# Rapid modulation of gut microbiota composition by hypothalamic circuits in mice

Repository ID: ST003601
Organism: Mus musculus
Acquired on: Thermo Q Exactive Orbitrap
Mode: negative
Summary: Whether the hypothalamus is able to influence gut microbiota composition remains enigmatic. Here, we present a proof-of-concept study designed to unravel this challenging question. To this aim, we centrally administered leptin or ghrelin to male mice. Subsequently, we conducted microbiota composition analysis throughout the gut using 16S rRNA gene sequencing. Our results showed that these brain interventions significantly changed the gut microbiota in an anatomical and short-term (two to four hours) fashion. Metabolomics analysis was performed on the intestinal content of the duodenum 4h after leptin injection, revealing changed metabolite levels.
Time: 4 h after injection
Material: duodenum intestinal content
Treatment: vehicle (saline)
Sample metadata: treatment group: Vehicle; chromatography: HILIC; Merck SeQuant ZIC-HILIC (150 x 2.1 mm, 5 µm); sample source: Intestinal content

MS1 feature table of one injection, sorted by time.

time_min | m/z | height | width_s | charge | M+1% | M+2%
23.70 | 260.9160 | 1.2e5 | 48 | - | - | -
23.70 | 98.0256 | 6.1e4 | 151 | - | - | -
23.70 | 148.9401 | 5.3e4 | 26 | - | - | -
23.70 | 138.8614 | 3.8e4 | 52 | - | - | -
23.76 | 90.9818 | 3.7e5 | 19 | - | - | -
23.76 | 216.8815 | 1.3e5 | 19 | - | - | -
23.76 | 277.9062 | 7.5e4 | 68 | - | - | -
23.76 | 328.9040 | 7.1e4 | 29 | - | - | -
23.76 | 163.9146 | 5.2e4 | 97 | - | - | -
23.76 | 467.3013 | 3.1e4 | 26 | - | - | -
23.76 | 128.8793 | 3.0e4 | 19 | - | - | -
23.81 | 192.9295 | 5.1e5 | 58 | - | - | -
23.81 | 146.9245 | 2.2e5 | 48 | - | - | -
23.81 | 136.8957 | 7.3e4 | 32 | - | - | -
23.81 | 90.9344 | 5.7e4 | 68 | - | - | -
23.81 | 193.8547 | 4.0e4 | 52 | - | - | -
23.81 | 182.9009 | 4.0e4 | 32 | - | - | -
23.86 | 90.9810 | 5.4e5 | 77 | - | - | -
23.86 | 211.9143 | 1.2e5 | 113 | - | - | -
23.92 | 245.8948 | 7.1e5 | 113 | 1 | 6 | 13
23.92 | 91.0279 | 4.0e5 | 16 | - | - | -
23.92 | 226.9096 | 2.2e5 | 48 | - | - | -
23.92 | 194.9249 | 2.1e5 | 52 | - | - | -
23.92 | 90.9861 | 1.0e5 | 42 | - | - | -
23.92 | 148.9198 | 8.2e4 | 93 | - | - | -
23.92 | 190.9503 | 5.9e4 | 87 | - | - | -
23.92 | 147.9712 | 3.9e4 | 26 | - | - | -
23.92 | 182.9199 | 3.8e4 | 39 | - | - | -
23.92 | 126.9062 | 3.3e4 | 26 | - | - | -
23.92 | 250.8875 | 2.8e4 | 26 | - | - | -
23.97 | 228.9050 | 9.6e4 | 32 | - | - | -
23.97 | 182.8974 | 4.0e4 | 45 | - | - | -
23.97 | 258.9366 | 3.8e4 | 35 | - | - | -
23.97 | 236.9549 | 3.4e4 | 13 | - | - | -
24.02 | 279.9016 | 3.0e4 | 23 | - | - | -
24.08 | 91.0217 | 6.6e4 | 74 | - | - | -
24.08 | 196.9219 | 3.3e4 | 68 | - | - | -
24.13 | 152.9971 | 4.8e4 | 36 | - | - | -
24.13 | 217.8780 | 3.8e4 | 16 | - | - | -
24.19 | 68.9958 | 3.6e5 | 42 | - | - | -
24.19 | 160.0625 | 4.5e4 | 71 | - | - | -
24.19 | 162.0784 | 2.6e4 | 32 | - | - | -
24.30 | 155.0473 | 3.2e4 | 32 | - | - | -
24.35 | 228.9991 | 2.0e5 | 68 | - | - | -
24.35 | 82.9466 | 6.9e4 | 122 | - | - | -
24.35 | 127.0050 | 2.8e4 | 39 | - | - | -
24.40 | 228.0646 | 4.3e4 | 58 | - | - | -
24.40 | 142.9973 | 3.0e4 | 84 | - | - | -
24.46 | 90.9856 | 6.0e4 | 99 | - | - | -
24.46 | 192.0676 | 4.3e4 | 39 | - | - | -
24.51 | 135.0326 | 9.2e5 | 672 | - | - | -
24.51 | 68.9958 | 4.0e5 | 35 | - | - | -
24.51 | 197.8085 | 4.0e5 | 13 | - | - | -
24.51 | 195.8115 | 3.4e5 | 13 | - | - | -
24.51 | 180.9739 | 2.1e5 | 402 | - | - | -
24.51 | 267.0720 | 1.2e5 | 16 | - | - | -
24.51 | 130.0521 | 1.2e5 | 52 | - | - | -
24.51 | 219.0149 | 1.1e5 | 36 | - | - | -
24.51 | 219.8458 | 7.2e4 | 67 | - | - | -
24.51 | 187.0986 | 6.7e4 | 29 | - | - | -
24.51 | 159.0311 | 6.1e4 | 26 | - | - | -
24.51 | 158.0469 | 6.1e4 | 58 | - | - | -
24.51 | 213.9114 | 5.9e4 | 106 | - | - | -
24.51 | 159.0786 | 4.9e4 | 161 | - | - | -
24.51 | 132.0679 | 4.7e4 | 100 | - | - | -
24.51 | 189.8706 | 4.3e4 | 39 | - | - | -
24.56 | 179.0570 | 5.1e5 | 23 | - | - | -
24.56 | 165.0413 | 2.4e5 | 16 | - | - | -
24.56 | 209.0672 | 1.7e5 | 39 | - | - | -
24.56 | 239.0776 | 1.0e5 | 51 | - | - | -
24.56 | 94.0121 | 7.3e4 | 941 | - | - | -
24.56 | 88.0045 | 5.2e4 | 84 | - | - | -
24.56 | 189.0414 | 4.5e4 | 23 | - | - | -
24.56 | 180.0674 | 4.4e4 | 32 | - | - | -
24.56 | 327.0948 | 3.5e4 | 42 | - | - | -
24.62 | 91.0278 | 4.4e5 | 68 | - | - | -
24.62 | 91.0133 | 1.5e5 | 39 | - | - | -
24.62 | 229.0053 | 9.7e4 | 103 | - | - | -
24.62 | 145.8633 | 3.5e4 | 26 | - | - | -
24.73 | 91.0269 | 4.1e5 | 16 | - | - | -
24.73 | 197.8086 | 2.8e5 | 13 | - | - | -
24.73 | 195.8559 | 2.7e5 | 48 | - | - | -
24.73 | 195.8116 | 1.9e5 | 16 | - | - | -
24.73 | 187.8529 | 6.6e4 | 90 | - | - | -
24.73 | 176.8269 | 5.6e4 | 26 | - | - | -
24.73 | 139.0048 | 4.3e4 | 52 | - | - | -
24.73 | 84.9437 | 4.2e4 | 16 | - | - | -
24.73 | 181.0377 | 4.0e4 | 42 | - | - | -
24.73 | 177.9065 | 3.8e4 | 16 | - | - | -
24.73 | 73.0296 | 3.4e4 | 16 | - | - | -
24.78 | 170.8342 | 5.3e5 | 74 | 1 | 6 | 56
24.78 | 168.8372 | 4.1e5 | 42 | - | - | -
24.78 | 174.8298 | 1.2e5 | 51 | - | - | -
24.78 | 148.0450 | 9.0e4 | 74 | - | - | -
24.78 | 224.9998 | 7.1e4 | 90 | - | - | -
24.78 | 243.0623 | 3.9e4 | 45 | - | - | -
24.78 | 153.9011 | 3.8e4 | 23 | - | - | -
24.78 | 110.0260 | 3.4e4 | 35 | - | - | -
24.83 | 197.8528 | 2.8e5 | 58 | - | - | -
24.83 | 199.8504 | 1.3e5 | 39 | - | - | -
24.83 | 217.8780 | 6.1e4 | 224 | - | - | -
24.83 | 159.0675 | 4.0e4 | 64 | - | - | -
24.83 | 144.0465 | 3.9e4 | 38 | - | - | -
24.83 | 190.8556 | 3.8e4 | 39 | - | - | -
24.83 | 184.0734 | 2.5e4 | 19 | - | - | -
24.89 | 201.8486 | 7.3e4 | 55 | - | - | -
24.89 | 183.0558 | 2.5e4 | 32 | - | - | -
24.94 | 265.9504 | 5.8e4 | 81 | - | - | -
24.94 | 153.0317 | 4.7e4 | 48 | - | - | -
24.99 | 182.9976 | 1.3e5 | 145 | - | - | -
24.99 | 91.0230 | 9.1e4 | 32 | - | - | -
24.99 | 343.8941 | 4.4e4 | 52 | - | - | -
24.99 | 200.0938 | 4.0e4 | 19 | - | - | -
24.99 | 138.8613 | 4.0e4 | 70 | - | - | -
24.99 | 114.0207 | 3.5e4 | 32 | - | - | -
24.99 | 152.9971 | 3.2e4 | 22 | - | - | -
25.05 | 224.9092 | 1.4e5 | 167 | - | - | -
25.05 | 199.8874 | 9.3e4 | 45 | - | - | -
25.05 | 183.8491 | 5.4e4 | 42 | - | - | -
25.05 | 118.9321 | 4.4e4 | 38 | - | - | -
25.05 | 292.9866 | 2.8e4 | 42 | - | - | -
25.05 | 184.9026 | 2.7e4 | 22 | - | - | -
25.10 | 186.8984 | 3.6e5 | 267 | - | - | -
25.10 | 187.8701 | 7.4e4 | 22 | - | - | -
25.10 | 159.9874 | 4.6e4 | 74 | - | - | -
25.10 | 148.9812 | 4.2e4 | 32 | - | - | -
25.10 | 172.9422 | 3.7e4 | 48 | - | - | -
25.15 | 91.9907 | 8.0e4 | 97 | - | - | -
25.15 | 163.9300 | 4.9e4 | 29 | - | - | -
25.15 | 132.0315 | 4.5e4 | 45 | - | - | -
25.21 | 68.9954 | 3.4e5 | 26 | - | - | -
25.21 | 240.9024 | 9.2e4 | 96 | - | - | -
25.21 | 182.9009 | 4.9e4 | 35 | - | - | -
25.21 | 299.9184 | 2.9e4 | 22 | - | - | -
25.26 | 164.9582 | 3.6e4 | 22 | - | - | -
25.26 | 172.0624 | 3.0e4 | 29 | - | - | -
25.37 | 163.8739 | 1.1e5 | 266 | - | - | -
25.37 | 240.9110 | 1.0e5 | 256 | - | - | -
25.37 | 159.9730 | 9.7e4 | 273 | - | - | -
25.37 | 188.8587 | 4.7e4 | 231 | - | - | -
25.37 | 188.9338 | 4.5e4 | 144 | - | - | -
25.37 | 453.3046 | 4.3e4 | 240 | - | - | -
25.37 | 243.0098 | 4.0e4 | 16 | - | - | -
25.37 | 139.8739 | 3.8e4 | 38 | - | - | -
25.37 | 175.9821 | 3.1e4 | 35 | - | - | -
25.42 | 213.9173 | 6.3e4 | 42 | - | - | -
25.42 | 325.2386 | 6.0e4 | 289 | - | - | -
25.42 | 173.0830 | 2.5e4 | 29 | - | - | -
25.53 | 168.8880 | 2.4e5 | 237 | - | - | -
25.53 | 187.8694 | 8.6e4 | 45 | - | - | -
25.53 | 239.9040 | 8.0e4 | 96 | - | - | -
25.53 | 155.8753 | 5.4e4 | 251 | - | - | -
25.53 | 141.0206 | 3.9e4 | 54 | - | - | -
25.53 | 299.9311 | 3.4e4 | 32 | - | - | -
25.53 | 291.8991 | 3.0e4 | 26 | - | - | -
25.58 | 146.9841 | 1.2e5 | 237 | - | - | -
25.58 | 154.9973 | 4.9e4 | 26 | - | - | -
25.58 | 127.8713 | 3.8e4 | 35 | - | - | -
25.58 | 183.0047 | 3.4e4 | 16 | - | - | -
25.69 | 61.9900 | 4.2e4 | 22 | - | - | -
25.74 | 90.9815 | 3.6e5 | 19 | - | - | -
25.74 | 91.0282 | 3.5e5 | 16 | - | - | -
25.74 | 188.8955 | 1.2e5 | 241 | - | - | -
25.74 | 82.9465 | 5.2e4 | 77 | - | - | -
25.74 | 282.9405 | 3.9e4 | 29 | - | - | -
25.74 | 176.8442 | 2.9e4 | 29 | - | - | -
25.74 | 169.0628 | 2.4e4 | 26 | - | - | -
25.79 | 209.9495 | 1.5e5 | 125 | - | - | -
25.79 | 162.0571 | 5.3e4 | 247 | - | - | -
25.79 | 165.0568 | 2.9e4 | 38 | - | - | -
25.85 | 68.9958 | 5.7e5 | 45 | - | - | -
25.85 | 122.8955 | 2.7e5 | 250 | - | - | -
25.85 | 228.9047 | 3.8e4 | 35 | - | - | -
25.85 | 451.2705 | 3.1e4 | 32 | - | - | -
25.90 | 212.8853 | 3.6e5 | 250 | - | - | -
25.90 | 190.8595 | 2.4e5 | 266 | 1 | 23 | 19
25.90 | 182.9828 | 1.5e5 | 54 | - | - | -
25.90 | 187.8530 | 9.8e4 | 157 | - | - | -
25.90 | 126.9063 | 4.7e4 | 45 | - | - | -
25.90 | 172.0990 | 3.9e4 | 19 | - | - | -
25.90 | 280.2361 | 3.8e4 | 29 | - | - | -
25.90 | 142.9975 | 3.7e4 | 58 | - | - | -
25.90 | 147.9714 | 3.6e4 | 42 | - | - | -
25.95 | 129.9770 | 9.0e5 | 482 | - | - | -
25.95 | 207.9191 | 2.1e5 | 282 | - | - | -
25.95 | 235.9263 | 5.4e4 | 19 | - | - | -
25.95 | 156.0063 | 4.3e4 | 32 | - | - | -
25.95 | 346.0558 | 4.0e4 | 29 | - | - | -
25.95 | 151.0624 | 4.0e4 | 55 | - | - | -
25.95 | 144.0466 | 3.5e4 | 58 | - | - | -
26.01 | 187.8706 | 1.1e5 | 77 | - | - | -
26.01 | 172.9423 | 5.1e4 | 61 | - | - | -
26.01 | 84.9437 | 4.4e4 | 77 | - | - | -
26.01 | 272.9117 | 4.4e4 | 122 | - | - | -
26.01 | 73.0296 | 4.4e4 | 61 | - | - | -
26.01 | 160.8978 | 3.3e4 | 16 | - | - | -
26.01 | 62.0013 | 2.2e4 | 29 | - | - | -
26.06 | 197.8904 | 2.2e5 | 276 | - | - | -
26.06 | 145.8633 | 7.2e4 | 54 | - | - | -
26.06 | 207.8374 | 4.3e4 | 99 | - | - | -
26.06 | 327.0949 | 3.9e4 | 42 | - | - | -
26.06 | 103.0048 | 3.9e4 | 16 | - | - | -
26.06 | 154.0633 | 2.8e4 | 29 | - | - | -
26.11 | 90.9804 | 3.2e5 | 19 | - | - | -
26.11 | 157.8844 | 9.4e4 | 87 | - | - | -
26.11 | 178.9213 | 5.8e4 | 244 | - | - | -
26.11 | 118.0239 | 3.8e4 | 45 | - | - | -
26.11 | 196.9476 | 3.6e4 | 42 | - | - | -
26.11 | 175.9820 | 3.6e4 | 39 | - | - | -
26.17 | 185.8665 | 9.4e5 | 266 | - | - | -
26.17 | 161.8768 | 7.3e5 | 282 | - | - | -
26.17 | 141.8691 | 4.8e5 | 285 | - | - | -
26.17 | 143.8662 | 3.0e5 | 253 | - | - | -
26.17 | 166.8340 | 2.9e5 | 257 | - | - | -
26.17 | 170.8850 | 7.0e4 | 167 | - | - | -
26.17 | 164.8335 | 3.9e4 | 29 | - | - | -
26.17 | 255.0096 | 2.7e4 | 19 | - | - | -
26.22 | 158.8478 | 5.6e5 | 282 | - | - | -
26.22 | 179.0571 | 5.2e5 | 16 | - | - | -
26.22 | 197.8086 | 4.4e5 | 13 | - | - | -
26.22 | 195.8116 | 3.9e5 | 13 | - | - | -
26.22 | 199.8056 | 2.1e5 | 13 | - | - | -
26.22 | 130.0885 | 1.5e5 | 22 | - | - | -
26.22 | 219.0149 | 8.0e4 | 51 | - | - | -
26.22 | 104.0363 | 6.0e4 | 48 | - | - | -
26.22 | 238.9320 | 5.7e4 | 96 | - | - | -
26.22 | 146.0293 | 4.7e4 | 90 | - | - | -
26.22 | 130.9935 | 4.5e4 | 138 | - | - | -
26.22 | 152.8848 | 4.0e4 | 32 | - | - | -
26.22 | 241.9896 | 3.8e4 | 32 | - | - | -
26.22 | 205.0360 | 3.8e4 | 38 | - | - | -
26.27 | 124.8923 | 1.1e5 | 125 | - | - | -
26.27 | 159.0674 | 4.2e4 | 58 | - | - | -
26.33 | 68.9958 | 6.1e5 | 29 | - | - | -
26.33 | 91.0218 | 7.0e4 | 42 | - | - | -
26.33 | 243.0622 | 4.0e4 | 48 | - | - | -
26.38 | 182.9829 | 1.7e5 | 16 | - | - | -
26.38 | 92.0107 | 9.6e4 | 35 | - | - | -
26.38 | 123.0628 | 4.9e4 | 58 | - | - | -
26.38 | 171.0073 | 3.7e4 | 58 | - | - | -
26.38 | 189.0417 | 2.9e4 | 26 | - | - | -
26.44 | 90.9814 | 4.0e5 | 38 | - | - | -
26.44 | 187.8716 | 1.1e5 | 99 | - | - | -
26.44 | 237.8614 | 3.8e4 | 19 | - | - | -
26.44 | 139.8739 | 3.7e4 | 35 | - | - | -
26.44 | 162.0782 | 3.6e4 | 32 | - | - | -
26.44 | 152.9971 | 3.5e4 | 48 | - | - | -
26.44 | 163.9299 | 3.4e4 | 35 | - | - | -
26.44 | 299.9311 | 3.3e4 | 29 | - | - | -
26.44 | 160.9165 | 3.0e4 | 29 | - | - | -
26.44 | 162.8771 | 2.9e4 | 26 | - | - | -
26.49 | 91.0267 | 2.1e5 | 39 | - | - | -
26.49 | 210.8678 | 6.6e4 | 119 | - | - | -
26.49 | 349.8580 | 4.0e4 | 38 | - | - | -
26.49 | 182.9230 | 3.8e4 | 90 | - | - | -
26.49 | 266.9247 | 3.6e4 | 51 | - | - | -
26.54 | 145.9509 | 6.8e4 | 196 | - | - | -
26.54 | 214.9540 | 5.7e4 | 103 | - | - | -
26.54 | 187.0985 | 5.1e4 | 99 | - | - | -
26.60 | 267.8476 | 6.4e4 | 90 | - | - | -
26.60 | 255.9219 | 5.3e4 | 67 | - | - | -
26.60 | 132.0679 | 4.2e4 | 109 | - | - | -
26.60 | 666.1635 | 3.5e4 | 26 | - | - | -
26.60 | 243.0096 | 3.0e4 | 35 | - | - | -
26.60 | 201.9069 | 2.7e4 | 32 | - | - | -
26.60 | 365.8318 | 2.5e4 | 22 | - | - | -
26.65 | 317.8305 | 1.2e5 | 115 | - | - | -
26.65 | 248.8870 | 6.4e4 | 151 | - | - | -
26.65 | 228.9039 | 5.7e4 | 93 | - | - | -
26.65 | 235.9265 | 5.5e4 | 29 | - | - | -
26.65 | 129.9375 | 2.9e4 | 16 | - | - | -
26.70 | 173.0576 | 3.0e4 | 13 | - | - | -
26.76 | 68.9958 | 6.7e5 | 32 | - | - | -
26.76 | 91.0276 | 3.5e5 | 83 | - | - | -
26.76 | 90.9804 | 2.2e5 | 22 | - | - | -
26.76 | 374.8799 | 1.1e5 | 135 | - | - | -
26.76 | 363.8348 | 5.5e4 | 173 | - | - | -
26.76 | 163.0412 | 4.3e4 | 122 | - | - | -
26.76 | 160.0414 | 3.8e4 | 26 | - | - | -
26.76 | 169.0881 | 3.1e4 | 35 | - | - | -
26.81 | 213.8840 | 1.6e5 | 192 | - | - | -
26.81 | 146.9730 | 8.6e4 | 55 | - | - | -
26.81 | 265.8770 | 6.2e4 | 45 | - | - | -
26.81 | 311.1682 | 5.6e4 | 29 | - | - | -
26.81 | 115.0414 | 5.3e4 | 51 | - | - | -
26.81 | 117.9299 | 4.3e4 | 42 | - | - | -
26.81 | 238.9320 | 4.1e4 | 32 | - | - | -
26.81 | 162.8951 | 4.1e4 | 61 | - | - | -
26.81 | 191.0205 | 3.3e4 | 23 | - | - | -
26.81 | 226.9969 | 2.8e4 | 29 | - | - | -
26.86 | 182.9980 | 1.8e5 | 67 | - | - | -
26.86 | 229.0096 | 5.4e4 | 23 | - | - | -
26.86 | 160.8801 | 4.1e4 | 55 | - | - | -
26.92 | 183.0048 | 6.5e4 | 42 | - | - | -
26.92 | 159.0786 | 4.3e4 | 42 | - | - | -
26.92 | 123.0628 | 4.1e4 | 19 | - | - | -
26.97 | 315.8334 | 1.6e5 | 109 | - | - | -
26.97 | 183.8989 | 5.5e4 | 48 | - | - | -
26.97 | 237.9504 | 4.7e4 | 154 | - | - | -
26.97 | 148.9812 | 4.5e4 | 148 | - | - | -
26.97 | 147.9712 | 3.1e4 | 48 | - | - | -
27.02 | 91.9909 | 6.6e4 | 99 | - | - | -
27.02 | 195.9066 | 4.8e4 | 55 | - | - | -
27.02 | 304.2361 | 3.9e4 | 64 | - | - | -
27.08 | 125.0005 | 3.5e4 | 26 | - | - | -
27.08 | 196.9212 | 3.5e4 | 29 | - | - | -
27.08 | 139.8738 | 3.4e4 | 26 | - | - | -
27.08 | 164.8335 | 3.3e4 | 26 | - | - | -
27.08 | 415.2702 | 2.7e4 | 16 | - | - | -
27.13 | 235.9538 | 4.4e5 | 218 | - | - | -
27.13 | 187.8706 | 1.0e5 | 112 | - | - | -
27.13 | 181.9481 | 8.7e4 | 71 | - | - | -
27.13 | 183.0050 | 6.5e4 | 19 | - | - | -
27.13 | 61.9900 | 5.9e4 | 39 | - | - | -
27.13 | 148.0447 | 5.1e4 | 32 | - | - | -
27.13 | 138.8613 | 3.9e4 | 58 | - | - | -
27.13 | 181.0727 | 3.7e4 | 48 | - | - | -
27.13 | 432.8382 | 3.6e4 | 45 | - | - | -
27.13 | 151.0623 | 3.6e4 | 26 | - | - | -
27.18 | 118.0173 | 4.0e4 | 19 | - | - | -
27.18 | 130.9934 | 3.7e4 | 32 | - | - | -
27.18 | 142.9973 | 3.5e4 | 32 | - | - | -
27.24 | 68.9958 | 6.4e5 | 26 | - | - | -
27.24 | 137.0467 | 2.9e4 | 13 | - | - | -
27.29 | 116.9299 | 2.1e5 | 157 | - | - | -
27.29 | 401.8988 | 9.1e4 | 109 | - | - | -
27.29 | 187.8547 | 6.8e4 | 87 | - | - | -
27.29 | 104.0363 | 5.3e4 | 64 | - | - | -
27.29 | 185.0939 | 3.4e4 | 42 | - | - | -
27.29 | 157.9718 | 2.8e4 | 39 | - | - | -
27.34 | 192.8563 | 5.1e4 | 93 | - | - | -
27.34 | 338.8130 | 4.5e4 | 119 | - | - | -
27.34 | 146.9245 | 4.3e4 | 45 | - | - | -
27.40 | 210.9321 | 1.2e5 | 205 | - | - | -
27.40 | 280.2360 | 3.1e4 | 29 | - | - | -
27.45 | 68.9958 | 7.5e5 | 19 | - | - | -
27.45 | 170.8718 | 2.1e5 | 292 | - | - | -
27.45 | 305.8760 | 8.0e4 | 106 | - | - | -
27.45 | 237.8614 | 7.3e4 | 176 | - | - | -
27.45 | 142.9829 | 5.8e4 | 167 | - | - | -
27.45 | 90.9862 | 5.2e4 | 74 | - | - | -
27.45 | 242.0522 | 4.4e4 | 96 | - | - | -
27.45 | 336.8159 | 3.7e4 | 115 | - | - | -
27.45 | 194.9066 | 3.1e4 | 45 | - | - | -
27.45 | 245.9015 | 2.8e4 | 26 | - | - | -
27.51 | 423.2753 | 6.4e4 | 26 | - | - | -
27.51 | 349.8580 | 6.3e4 | 109 | - | - | -
27.51 | 295.8200 | 4.4e4 | 77 | - | - | -
27.51 | 281.2484 | 3.7e4 | 35 | - | - | -
27.51 | 282.9406 | 3.0e4 | 19 | - | - | -
27.56 | 146.9734 | 8.0e4 | 51 | - | - | -
27.56 | 128.8793 | 6.6e4 | 276 | - | - | -
27.56 | 187.9351 | 6.2e4 | 196 | - | - | -
27.56 | 160.0415 | 4.3e4 | 74 | - | - | -
27.56 | 209.9197 | 3.7e4 | 99 | - | - | -
27.56 | 232.0462 | 3.5e4 | 29 | - | - | -
27.56 | 127.8713 | 3.3e4 | 48 | - | - | -
27.56 | 172.0275 | 3.0e4 | 32 | - | - | -
27.61 | 289.9019 | 2.1e5 | 135 | - | - | -
27.61 | 172.9587 | 1.3e5 | 164 | - | - | -
27.61 | 63.9925 | 1.0e5 | 67 | - | - | -
27.61 | 126.8823 | 9.6e4 | 180 | - | - | -
27.61 | 132.0314 | 5.3e4 | 173 | - | - | -
27.61 | 209.9348 | 4.8e4 | 90 | - | - | -
27.61 | 286.9114 | 2.8e4 | 32 | - | - | -
27.67 | 90.9811 | 3.1e5 | 38 | - | - | -
27.67 | 182.9828 | 2.9e5 | 58 | - | - | -
27.67 | 182.9809 | 2.1e5 | 119 | - | - | -
27.67 | 452.3016 | 1.4e5 | 623 | - | - | -
27.67 | 264.8800 | 9.0e4 | 151 | - | - | -
27.67 | 265.8506 | 8.1e4 | 90 | - | - | -
27.67 | 189.8707 | 6.3e4 | 148 | - | - | -
27.67 | 91.0219 | 6.2e4 | 115 | - | - | -
27.67 | 417.8728 | 6.0e4 | 221 | - | - | -
27.67 | 289.0676 | 5.3e4 | 115 | - | - | -
27.67 | 253.8348 | 4.3e4 | 83 | - | - | -
27.67 | 191.9949 | 4.2e4 | 32 | - | - | -
27.67 | 191.0105 | 3.2e4 | 35 | - | - | -
27.67 | 61.9752 | 2.7e4 | 241 | - | - | -
27.72 | 182.9971 | 2.0e5 | 106 | - | - | -
27.72 | 347.8609 | 9.1e4 | 176 | - | - | -
27.72 | 220.8735 | 8.8e4 | 115 | - | - | -
27.72 | 187.8735 | 8.8e4 | 160 | - | - | -
27.72 | 390.8539 | 6.9e4 | 55 | - | - | -
27.72 | 239.9042 | 3.7e4 | 70 | - | - | -
27.72 | 251.8384 | 3.6e4 | 48 | - | - | -
27.72 | 147.9714 | 2.8e4 | 22 | - | - | -
27.77 | 136.0357 | 5.4e4 | 71 | - | - | -
27.77 | 246.9272 | 4.8e4 | 70 | - | - | -
27.77 | 163.9301 | 3.4e4 | 45 | - | - | -
27.83 | 157.9773 | 1.8e5 | 186 | - | - | -
27.83 | 117.0571 | 4.4e4 | 48 | - | - | -
27.83 | 316.9104 | 4.4e4 | 151 | - | - | -
27.83 | 183.0573 | 3.8e4 | 61 | - | - | -
27.83 | 136.8958 | 3.3e4 | 74 | - | - | -
27.83 | 154.0157 | 3.1e4 | 29 | - | - | -
27.83 | 160.8802 | 3.1e4 | 16 | - | - | -
27.88 | 262.8829 | 1.3e5 | 160 | - | - | -
27.88 | 232.9319 | 8.6e4 | 128 | - | - | -
27.88 | 265.8770 | 4.4e4 | 96 | - | - | -
